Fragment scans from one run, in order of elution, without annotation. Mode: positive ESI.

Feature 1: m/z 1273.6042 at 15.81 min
# major
637.306	1273.602	638.309
# moderate
581.244
# minor
639.312	582.247

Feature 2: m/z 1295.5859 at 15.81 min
# major
659.287	1295.582	660.291
# moderate
977.937	1293.589	977.435	637.305	1293.085	661.294
# minor
978.440	638.309	1292.576	974.946	978.939	975.454

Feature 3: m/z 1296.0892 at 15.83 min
# major
659.288	660.292
# moderate
1296.086	977.936	977.436	978.439
# minor
661.295	637.307	978.942	1293.591	659.789

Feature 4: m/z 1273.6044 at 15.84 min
# major
637.306	1273.601
# moderate
638.310	581.244
# minor
639.311	582.249

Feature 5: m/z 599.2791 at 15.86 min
# major
599.275
# moderate
597.260
# minor
499.152	301.213	409.175	239.237	167.143

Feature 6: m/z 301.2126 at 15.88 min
# major
301.212
# minor
258.253

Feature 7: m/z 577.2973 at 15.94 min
# major
401.211	257.096	105.034	285.091	369.186
# moderate
402.215	443.222	258.100	299.107	303.102	177.091	316.111	559.284	286.095
# minor
370.189	444.222	560.287	239.238	273.090	106.038	113.097

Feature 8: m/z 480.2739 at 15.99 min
# major
480.272
# moderate
256.095	242.081	165.053	171.065
# minor
257.097

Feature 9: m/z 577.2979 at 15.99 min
# major
401.211	257.097	105.034	285.090	369.185
# moderate
402.214	443.221	177.092	258.101	299.106	316.109	286.094	370.189
# minor
559.278	85.102	303.104	113.096

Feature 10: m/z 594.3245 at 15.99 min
# major
401.210	257.096	285.092	105.034
# moderate
369.184	402.216	443.222	177.091	258.100	299.107	316.110	317.119
# minor
559.282	85.101	370.188	444.226	286.098	577.291	113.097	303.104	295.195	287.107

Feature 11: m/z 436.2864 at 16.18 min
# major
260.201
# moderate
261.204	242.192	144.080
# minor
134.096	105.033	120.045	243.194	158.096	132.081

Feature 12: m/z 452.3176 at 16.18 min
# major
268.170
# moderate
269.173	183.067	184.075
# minor
197.083

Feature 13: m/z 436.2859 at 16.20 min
# major
260.201
# moderate
242.191	261.203	144.081
# minor
105.034	134.098	120.045	243.196	158.098	132.082

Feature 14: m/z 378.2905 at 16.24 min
# major
378.290	131.002	323.225	112.029
# moderate
341.238	359.246	149.012	341.306	223.049	95.085	324.230

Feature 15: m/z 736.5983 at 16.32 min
# major
381.297	378.289
# moderate
382.301	557.442	378.791	557.944
# minor
558.446	245.159	379.293

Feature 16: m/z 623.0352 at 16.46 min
# major
623.030	540.006	393.972	477.988
# moderate
455.986	475.996

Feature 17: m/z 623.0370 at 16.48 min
# major
540.005	623.031	477.989	558.018	393.970	331.954

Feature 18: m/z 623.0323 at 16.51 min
# major
540.006	623.031	477.988	393.970
# moderate
475.992	455.987

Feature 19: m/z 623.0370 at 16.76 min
# major
623.031	540.005	393.971	413.977
# moderate
477.989	558.017

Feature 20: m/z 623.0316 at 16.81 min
# major
623.032	540.008	475.995	393.967	331.957	477.989

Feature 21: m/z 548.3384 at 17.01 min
# major
160.076
# moderate
548.336	161.079	188.070
# minor
520.339	132.082	146.060	167.143	530.326	91.055	83.086	117.058

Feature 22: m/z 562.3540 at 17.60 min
# major
174.091
# moderate
300.195	562.352	175.095
# minor
534.357	159.068	167.143	202.086	544.343	160.075	131.073	146.097	132.080	83.085

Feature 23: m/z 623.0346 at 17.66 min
# major
623.029	540.003	393.971	477.989
# moderate
331.954

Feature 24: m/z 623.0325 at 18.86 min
# major
623.033	540.008	477.988	393.976
# moderate
475.996

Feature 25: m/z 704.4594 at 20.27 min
# major
703.454	704.459

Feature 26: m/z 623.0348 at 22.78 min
# major
623.031	540.005	477.990	413.975
# moderate
455.987

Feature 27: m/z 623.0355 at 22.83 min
# major
623.033	540.005	393.970	477.991
# moderate
351.962	475.992	413.978

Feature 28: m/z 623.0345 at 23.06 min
# major
623.032	540.003	393.972
# moderate
455.990	477.990	331.955	413.978	558.015

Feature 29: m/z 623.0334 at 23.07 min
# major
540.007	623.030	393.971	477.991
# moderate
455.987	558.018	475.998	331.956	413.978	351.962	415.974	289.942	290.925

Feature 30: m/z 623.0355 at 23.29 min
# major
623.032	540.007	393.969	477.990	475.994
# moderate
558.016	413.979	331.953	351.961	455.987	415.975	333.949

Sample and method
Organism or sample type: Burkholderia
Mass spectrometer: impact
Strain: Burkholderia multivorans CF-1
Extract: ethyl acetate
Time: 24 h
Medium: LB
Dataset: Burkholderia trimethoprim LB
Tags: Burkholderia, Trimethoprim
Accession: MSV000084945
